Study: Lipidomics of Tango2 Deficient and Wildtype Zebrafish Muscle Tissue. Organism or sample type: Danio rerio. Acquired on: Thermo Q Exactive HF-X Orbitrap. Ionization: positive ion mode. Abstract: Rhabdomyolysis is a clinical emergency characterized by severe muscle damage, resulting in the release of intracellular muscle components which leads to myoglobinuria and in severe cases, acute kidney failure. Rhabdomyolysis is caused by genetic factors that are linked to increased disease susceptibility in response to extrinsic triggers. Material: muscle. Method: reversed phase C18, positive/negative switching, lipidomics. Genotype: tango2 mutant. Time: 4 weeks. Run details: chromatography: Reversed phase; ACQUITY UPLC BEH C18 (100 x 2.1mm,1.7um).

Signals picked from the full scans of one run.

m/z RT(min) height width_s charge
839.7506 14.90 6.7e6 8 1
801.6941 14.90 4.8e6 13 1
310.3104 14.90 4.6e6 8 -
1710.4812 14.90 3.6e6 5 1
263.2371 14.90 3.1e6 9 -
1757.5566 14.90 2.9e6 8 1
1680.5094 14.90 2.2e6 5 -
1668.4961 14.90 2.0e6 7 -
869.7005 14.92 1.9e7 11 1
831.7428 14.92 6.3e6 9 -
1736.4947 14.92 3.7e6 9 1
1720.5119 14.92 3.5e6 5 -
959.8856 14.92 1.8e6 8 -
909.7901 14.94 2.2e7 13 -
931.7717 14.94 2.2e7 12 1
947.7449 14.94 8.3e6 11 1
1038.8503 14.94 4.0e6 5 1
988.8328 14.94 3.9e6 20 1
1746.5426 14.94 3.3e6 9 1
1789.5306 14.94 3.2e6 8 -
982.8447 14.94 3.2e6 17 -
1773.5589 14.94 2.9e6 8 -
256.2638 14.94 2.7e6 218 -
1762.5140 14.94 2.7e6 9 1
337.2738 14.94 2.6e6 17 -
1034.0645 14.94 2.0e6 23 -
851.7123 14.94 2.0e6 12 -
1783.5695 14.94 1.8e6 5 -
956.8282 14.96 2.4e7 9 1
942.8503 14.96 9.9e6 11 1
940.8086 14.96 8.6e6 8 -
645.6302 14.96 5.9e6 365 -
677.5508 14.96 4.5e6 8 1
981.7860 14.96 4.2e6 9 1
970.8799 14.96 3.0e6 9 -
261.2214 14.96 2.7e6 5 -
341.3053 14.96 2.5e6 13 -
338.3420 14.96 2.2e6 167 -
284.2950 14.96 1.6e6 17 -
836.5454 14.96 1.5e6 17 -
